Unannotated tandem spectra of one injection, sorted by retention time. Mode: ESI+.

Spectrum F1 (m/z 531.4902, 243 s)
[81.0726, 999]
[82.0698, 65]
[84.0838, 339]
[95.0883, 351]
[109.1043, 89]
[110.0632, 277]
[121.1033, 73]
[123.1195, 728]
[124.1228, 79]
[392.3567, 221]
[458.4038, 452]
[459.4034, 173]
[460.4175, 162]
[531.4876, 473]

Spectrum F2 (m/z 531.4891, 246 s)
[81.0730, 999]
[83.0884, 59]
[84.0827, 149]
[93.0751, 56]
[95.0877, 213]
[97.1036, 61]
[109.1032, 73]
[110.0634, 310]
[123.1196, 801]
[392.3549, 291]
[394.3733, 63]
[458.4053, 496]
[459.3982, 112]
[531.4902, 553]

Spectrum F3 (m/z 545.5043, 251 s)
[81.0722, 999]
[82.0753, 78]
[84.0826, 165]
[95.0883, 249]
[110.0629, 284]
[123.0833, 65]
[123.1189, 672]
[124.1248, 87]
[180.1760, 69]
[444.4256, 69]
[472.4167, 395]
[473.4138, 81]
[543.4921, 107]
[545.5071, 596]

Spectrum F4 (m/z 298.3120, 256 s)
[83.0878, 999]
[88.0775, 571]
[95.0916, 809]
[100.0724, 928]
[107.0503, 500]
[131.0734, 619]
[147.0835, 738]
[153.9594, 643]
[174.9813, 832]
[196.8677, 714]
[197.9462, 547]
[208.9367, 547]
[225.8873, 857]
[281.2478, 904]

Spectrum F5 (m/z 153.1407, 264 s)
[92.9067, 101]
[96.0814, 119]
[125.1091, 140]
[131.9754, 101]
[153.1421, 999]

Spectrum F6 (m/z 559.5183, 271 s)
[81.0725, 999]
[83.0889, 165]
[84.0843, 325]
[93.0717, 90]
[95.0878, 371]
[109.1047, 140]
[110.0624, 123]
[123.1191, 761]
[420.3832, 309]
[421.3866, 263]
[486.4300, 451]
[487.4335, 186]
[488.4477, 184]
[559.5222, 954]

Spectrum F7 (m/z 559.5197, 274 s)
[81.0731, 855]
[83.0874, 100]
[84.0845, 327]
[95.0884, 323]
[109.1041, 153]
[110.0632, 281]
[123.1194, 999]
[224.1667, 97]
[420.3874, 189]
[421.3849, 130]
[486.4322, 537]
[487.4308, 219]
[488.4440, 192]
[559.5179, 695]

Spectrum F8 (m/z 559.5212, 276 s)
[79.0564, 208]
[81.0729, 999]
[83.0877, 92]
[84.0829, 306]
[95.0888, 272]
[109.1012, 106]
[110.0623, 242]
[123.1198, 957]
[124.1208, 127]
[420.3838, 332]
[486.4326, 740]
[487.4324, 232]
[488.4447, 230]
[559.5188, 735]

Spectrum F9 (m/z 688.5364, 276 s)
[82.0679, 194]
[83.0873, 60]
[85.0314, 61]
[86.0989, 356]
[125.0017, 222]
[184.0753, 963]
[185.0789, 66]
[224.2389, 285]
[236.2393, 999]
[237.2468, 169]
[238.2486, 56]
[254.2515, 53]
[490.4605, 73]
[508.4910, 55]

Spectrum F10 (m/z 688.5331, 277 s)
[79.0568, 24]
[81.0733, 38]
[86.0992, 239]
[104.1103, 38]
[121.1052, 22]
[125.0028, 194]
[184.0752, 999]
[185.0784, 46]
[224.2399, 53]
[236.2387, 264]
[237.2412, 36]
[250.2512, 28]
[254.2486, 24]
[490.4560, 21]

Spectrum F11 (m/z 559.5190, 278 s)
[81.0727, 999]
[82.0673, 98]
[82.0747, 117]
[84.0837, 147]
[95.0890, 202]
[110.0622, 166]
[123.1197, 726]
[124.1230, 99]
[250.2530, 148]
[420.3818, 258]
[486.4325, 500]
[487.4383, 276]
[488.4434, 214]
[559.5186, 642]

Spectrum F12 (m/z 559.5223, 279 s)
[81.0729, 979]
[82.0747, 117]
[83.0882, 135]
[84.0833, 275]
[95.0880, 452]
[110.0621, 633]
[123.1208, 999]
[124.1265, 185]
[250.2572, 126]
[420.3843, 353]
[486.4344, 392]
[487.4354, 242]
[488.4439, 287]
[559.5215, 686]

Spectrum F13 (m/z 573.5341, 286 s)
[81.0729, 999]
[83.0881, 207]
[84.0854, 136]
[93.0745, 80]
[95.0891, 159]
[109.1050, 72]
[110.0625, 276]
[123.1199, 788]
[124.1246, 182]
[143.1136, 75]
[184.0766, 129]
[434.4054, 116]
[500.4446, 374]
[573.5359, 484]

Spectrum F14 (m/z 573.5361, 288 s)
[81.0724, 741]
[82.0748, 189]
[84.0840, 433]
[95.0895, 112]
[110.0639, 230]
[123.1192, 790]
[124.1217, 112]
[264.2699, 122]
[434.4028, 152]
[498.4301, 168]
[500.4473, 608]
[501.4464, 210]
[571.5236, 112]
[573.5369, 999]

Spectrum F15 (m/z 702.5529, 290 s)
[82.0676, 104]
[86.0992, 261]
[95.0880, 47]
[104.1099, 55]
[125.0021, 296]
[184.0759, 999]
[185.0777, 61]
[238.2554, 88]
[250.2557, 951]
[251.2566, 81]
[252.2628, 47]
[504.4824, 56]
[522.4912, 45]
[684.5540, 53]

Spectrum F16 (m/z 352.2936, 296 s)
[79.0567, 76]
[82.0669, 133]
[83.0863, 87]
[86.0995, 514]
[95.0656, 34]
[95.0910, 50]
[96.0795, 45]
[98.9881, 182]
[107.0901, 50]
[125.0020, 560]
[184.0747, 999]
[185.0800, 57]
[264.2699, 562]
[265.2731, 74]

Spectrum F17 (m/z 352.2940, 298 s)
[77.0427, 44]
[81.0595, 48]
[82.0677, 255]
[86.0993, 393]
[93.0706, 45]
[96.0832, 138]
[97.1027, 44]
[98.9877, 126]
[104.1123, 66]
[125.0018, 627]
[143.0099, 41]
[184.0755, 999]
[222.2153, 42]
[264.2704, 380]

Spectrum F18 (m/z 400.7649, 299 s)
[86.0995, 677]
[93.0733, 89]
[98.9872, 247]
[102.0943, 142]
[104.1101, 136]
[125.0008, 234]
[131.0010, 84]
[168.9988, 86]
[184.0294, 93]
[184.0754, 999]
[185.0775, 121]
[206.9253, 163]
[214.9426, 261]
[256.0062, 193]

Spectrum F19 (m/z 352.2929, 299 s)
[79.0557, 96]
[81.0608, 88]
[82.0678, 267]
[86.0991, 612]
[87.1007, 49]
[91.0592, 53]
[95.0754, 74]
[96.0848, 163]
[98.9878, 378]
[104.1099, 90]
[105.0467, 45]
[125.0023, 724]
[184.0763, 999]
[264.2696, 442]

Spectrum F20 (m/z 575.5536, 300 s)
[81.0722, 999]
[84.0850, 359]
[86.0999, 118]
[95.0871, 116]
[97.1038, 110]
[123.1200, 775]
[124.1238, 124]
[264.2778, 111]
[500.4444, 381]
[501.4521, 134]
[502.4610, 290]
[503.4658, 151]
[573.5374, 269]
[575.5497, 379]

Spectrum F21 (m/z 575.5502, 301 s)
[81.0729, 999]
[82.0781, 118]
[84.0837, 275]
[95.0886, 274]
[110.0653, 171]
[123.1203, 815]
[124.1217, 134]
[434.3968, 164]
[474.4756, 134]
[500.4460, 220]
[502.4622, 444]
[504.4710, 117]
[573.5365, 418]
[575.5519, 902]

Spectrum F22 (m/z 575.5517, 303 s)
[79.0570, 102]
[81.0723, 419]
[82.0734, 128]
[84.0829, 225]
[95.0890, 403]
[110.0636, 106]
[123.1192, 999]
[124.1245, 94]
[436.4149, 137]
[474.4656, 97]
[500.4460, 158]
[502.4630, 448]
[573.5338, 215]
[575.5522, 913]

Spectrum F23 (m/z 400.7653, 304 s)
[86.0997, 396]
[93.0720, 241]
[94.0701, 323]
[104.1064, 212]
[116.9875, 275]
[125.0014, 405]
[154.9987, 212]
[168.0379, 227]
[177.0191, 270]
[184.0796, 999]
[208.0184, 198]
[216.9400, 241]
[261.9953, 232]
[379.2631, 217]

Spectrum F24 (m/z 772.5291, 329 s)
[79.0570, 41]
[81.0725, 31]
[86.0990, 240]
[91.0568, 56]
[93.0740, 34]
[95.0879, 35]
[104.1093, 21]
[105.0718, 25]
[119.0889, 30]
[125.0023, 214]
[133.1048, 21]
[184.0760, 999]
[185.0804, 75]
[385.2762, 72]

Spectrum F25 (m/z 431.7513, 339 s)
[86.0993, 999]
[98.9877, 291]
[104.1099, 141]
[125.0012, 728]
[128.9872, 212]
[130.9989, 264]
[140.9833, 168]
[155.0034, 215]
[163.0145, 232]
[167.0031, 173]
[181.0169, 163]
[184.0785, 713]
[191.0057, 363]
[201.0217, 202]

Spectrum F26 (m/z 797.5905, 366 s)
[79.0579, 31]
[81.0723, 39]
[86.0991, 194]
[91.0569, 42]
[93.0729, 27]
[95.0884, 22]
[125.0020, 160]
[184.0755, 999]
[185.0793, 73]
[652.5399, 59]
[653.5438, 49]

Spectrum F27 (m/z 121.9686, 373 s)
[98.9548, 197]
[121.9688, 999]

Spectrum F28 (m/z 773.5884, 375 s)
[86.0993, 240]
[87.1033, 25]
[104.1093, 20]
[105.0731, 24]
[125.0023, 195]
[184.0756, 999]
[185.0793, 87]
[264.2700, 36]
[628.5358, 38]
[629.5416, 22]

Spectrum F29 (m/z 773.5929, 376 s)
[79.0570, 32]
[81.0726, 43]
[86.0995, 237]
[91.0567, 30]
[93.0729, 26]
[95.0888, 42]
[105.0724, 26]
[119.0869, 27]
[125.0020, 218]
[184.0755, 999]
[185.0794, 77]
[264.2694, 49]
[628.5402, 44]
[629.5417, 31]

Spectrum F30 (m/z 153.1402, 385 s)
[110.0343, 134]
[116.9774, 142]
[153.1422, 999]

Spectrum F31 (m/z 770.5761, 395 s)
[79.0569, 49]
[81.0736, 25]
[86.0993, 197]
[91.0576, 35]
[93.0731, 27]
[95.0885, 37]
[104.1095, 25]
[125.0015, 154]
[184.0756, 999]
[185.0810, 65]
[627.5367, 44]
[629.5491, 33]
[768.5532, 22]

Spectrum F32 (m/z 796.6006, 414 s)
[81.0723, 50]
[86.0989, 189]
[91.0574, 24]
[95.0880, 31]
[104.1096, 35]
[119.0876, 23]
[125.0024, 163]
[184.0753, 999]
[185.0786, 65]
[264.2702, 38]
[655.5635, 45]

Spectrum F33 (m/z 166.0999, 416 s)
[83.0635, 113]
[84.0478, 83]
[107.0604, 76]
[109.0646, 49]
[121.0813, 42]
[124.0902, 999]
[125.0970, 73]
[149.0930, 32]
[166.1015, 144]

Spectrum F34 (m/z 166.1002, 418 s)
[83.0629, 107]
[84.0494, 87]
[90.9409, 36]
[109.0796, 81]
[120.0691, 36]
[124.0893, 999]
[125.0738, 34]
[125.1078, 36]
[126.0685, 26]
[149.0754, 22]
[166.0986, 110]

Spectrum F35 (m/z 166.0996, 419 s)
[83.0640, 147]
[84.0460, 51]
[124.0886, 999]
[125.0907, 52]
[125.1114, 38]
[146.0788, 26]
[166.0993, 110]

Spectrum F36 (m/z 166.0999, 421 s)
[83.0656, 118]
[103.0530, 28]
[107.0594, 43]
[119.9567, 27]
[123.0941, 24]
[124.0901, 999]
[135.0910, 28]
[150.0909, 44]
[166.0999, 157]

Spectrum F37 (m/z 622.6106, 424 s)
[79.0592, 89]
[82.0683, 308]
[93.0723, 130]
[95.0757, 87]
[95.0881, 75]
[96.0833, 204]
[97.1039, 97]
[236.2392, 999]
[237.2399, 155]
[250.2560, 414]
[264.2698, 264]
[265.2714, 88]
[282.2830, 88]
[335.0705, 75]

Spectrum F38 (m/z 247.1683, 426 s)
[80.0511, 118]
[83.0637, 129]
[84.0704, 44]
[107.0605, 121]
[124.0900, 999]
[125.0859, 63]
[148.0889, 160]
[165.1151, 75]
[188.1121, 48]
[206.1399, 46]
[245.0844, 31]

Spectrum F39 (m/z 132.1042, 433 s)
[80.9431, 105]
[86.0984, 275]
[115.9629, 91]
[121.9676, 999]
[124.0260, 33]

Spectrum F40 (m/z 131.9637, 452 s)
[80.9396, 87]
[86.1006, 176]
[88.0067, 89]
[95.0526, 74]
[98.9558, 145]
[121.9676, 999]
[122.9721, 69]
[123.9592, 51]
[131.9633, 105]

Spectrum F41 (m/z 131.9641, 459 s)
[80.9389, 122]
[86.1005, 292]
[97.0113, 196]
[97.1298, 94]
[98.9539, 108]
[105.0472, 102]
[106.0143, 94]
[106.0689, 119]
[115.9695, 173]
[117.9727, 88]
[120.9657, 68]
[121.9687, 999]
[131.9622, 204]

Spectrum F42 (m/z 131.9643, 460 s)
[77.0398, 180]
[86.1008, 318]
[107.0150, 142]
[121.9675, 999]
[123.9598, 117]
[131.9621, 242]

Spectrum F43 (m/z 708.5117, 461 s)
[251.0500, 192]
[327.0806, 661]
[383.1415, 631]
[384.1418, 148]
[439.2034, 735]
[440.2086, 260]
[495.2672, 999]
[496.2692, 240]
[551.3278, 474]
[552.3333, 177]
[607.3924, 436]
[608.3977, 191]
[663.4524, 296]
[664.4579, 142]

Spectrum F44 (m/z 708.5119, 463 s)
[251.0484, 285]
[327.0791, 827]
[328.0811, 155]
[383.1418, 789]
[384.1453, 173]
[439.2040, 893]
[440.2078, 205]
[495.2664, 999]
[496.2706, 352]
[551.3304, 569]
[552.3322, 178]
[607.3927, 420]
[608.4000, 186]
[663.4582, 336]

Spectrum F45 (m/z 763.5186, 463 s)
[86.0988, 133]
[98.0748, 23]
[101.0736, 999]
[102.0766, 61]
[125.0016, 166]
[184.0756, 718]
[185.0810, 54]
[760.5848, 22]

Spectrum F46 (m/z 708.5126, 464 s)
[251.0490, 280]
[327.0797, 752]
[328.0826, 155]
[383.1418, 701]
[384.1453, 164]
[439.2043, 844]
[440.2081, 252]
[495.2673, 999]
[496.2714, 303]
[551.3280, 498]
[552.3301, 143]
[607.3921, 438]
[608.3934, 200]
[663.4543, 246]

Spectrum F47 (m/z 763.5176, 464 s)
[86.0993, 165]
[97.0784, 37]
[98.0738, 27]
[101.0735, 999]
[102.0776, 36]
[125.0026, 141]
[184.0752, 621]
[185.0785, 52]
[763.5133, 20]

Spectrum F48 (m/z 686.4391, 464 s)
[147.1217, 37]
[327.0812, 31]
[328.0799, 54]
[329.0868, 60]
[384.1462, 63]
[385.1479, 57]
[440.2030, 46]
[441.2129, 79]
[496.2683, 54]
[497.2725, 54]
[498.2721, 41]
[553.3344, 59]
[610.4011, 28]
[686.4402, 999]

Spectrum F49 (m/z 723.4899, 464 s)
[147.1191, 246]
[251.0483, 372]
[327.0797, 999]
[328.0822, 231]
[383.1419, 853]
[439.2043, 926]
[440.2080, 224]
[495.2676, 910]
[496.2726, 270]
[551.3298, 496]
[607.3926, 370]
[663.4566, 215]
[685.4361, 692]
[686.4413, 338]

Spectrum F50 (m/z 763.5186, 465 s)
[83.0892, 30]
[86.0993, 208]
[97.0799, 25]
[98.0724, 33]
[101.0735, 999]
[102.0768, 46]
[104.1106, 32]
[125.0028, 143]
[184.0761, 764]
[185.0776, 46]
[186.0789, 25]

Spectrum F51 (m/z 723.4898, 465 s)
[147.1192, 241]
[251.0486, 260]
[327.0792, 708]
[383.1420, 757]
[384.1461, 158]
[439.2042, 862]
[440.2082, 204]
[495.2672, 999]
[496.2689, 312]
[551.3328, 402]
[607.3945, 332]
[663.4542, 163]
[685.4359, 650]
[686.4437, 206]

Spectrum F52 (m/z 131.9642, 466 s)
[78.0415, 54]
[86.1010, 83]
[98.0089, 73]
[108.9518, 112]
[115.9707, 66]
[121.9685, 999]
[122.9670, 85]
[123.9693, 163]
[131.9633, 95]

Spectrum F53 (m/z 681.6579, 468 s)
[82.0684, 169]
[238.2541, 170]
[250.2548, 999]
[251.0487, 103]
[251.2587, 162]
[264.2725, 110]
[268.2643, 176]
[327.0799, 268]
[383.1417, 204]
[439.2054, 277]
[495.2685, 280]
[551.3304, 157]
[607.3920, 105]
[663.4541, 77]

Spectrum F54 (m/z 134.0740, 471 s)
[77.0397, 58]
[79.0576, 231]
[82.9408, 80]
[93.0485, 125]
[95.0523, 135]
[105.0447, 546]
[110.0517, 116]
[123.9671, 752]
[134.0741, 999]

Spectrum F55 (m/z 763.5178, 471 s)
[86.0994, 211]
[98.9865, 22]
[101.0729, 197]
[125.0021, 214]
[184.0758, 999]
[185.0778, 38]

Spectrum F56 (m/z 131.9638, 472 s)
[80.9436, 210]
[86.0994, 64]
[90.9381, 78]
[98.9521, 105]
[115.9620, 91]
[121.9683, 999]
[131.9643, 105]

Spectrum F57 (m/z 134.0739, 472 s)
[77.0385, 58]
[79.0571, 239]
[80.0544, 135]
[87.1044, 46]
[98.0143, 153]
[105.0512, 288]
[106.0438, 113]
[123.9677, 852]
[126.1603, 74]
[129.9498, 101]
[134.0748, 999]

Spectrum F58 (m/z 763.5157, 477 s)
[83.0900, 27]
[86.0999, 338]
[87.1047, 22]
[101.0733, 641]
[102.0785, 30]
[102.1303, 30]
[104.1094, 33]
[107.0872, 23]
[125.0022, 187]
[143.0131, 24]
[184.0755, 999]
[185.0782, 42]
[760.5986, 24]

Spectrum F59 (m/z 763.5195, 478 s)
[86.0988, 195]
[97.0797, 25]
[101.0736, 446]
[102.0768, 27]
[104.1098, 37]
[125.0016, 191]
[184.0752, 999]
[185.0802, 62]
[186.0793, 22]
[237.2413, 21]
[463.3328, 27]
[760.5913, 32]
[760.8308, 32]
[761.5861, 21]

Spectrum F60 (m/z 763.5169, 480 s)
[86.0996, 262]
[97.0774, 21]
[101.0729, 368]
[102.0776, 28]
[125.0020, 322]
[143.0152, 42]
[184.0755, 999]
[185.0782, 87]
[760.8337, 20]
[761.8301, 21]

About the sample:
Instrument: maXis
Study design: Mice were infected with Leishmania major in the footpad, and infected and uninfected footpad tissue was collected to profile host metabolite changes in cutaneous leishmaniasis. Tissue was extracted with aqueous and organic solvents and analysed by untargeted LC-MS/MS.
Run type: pooled QC
Study: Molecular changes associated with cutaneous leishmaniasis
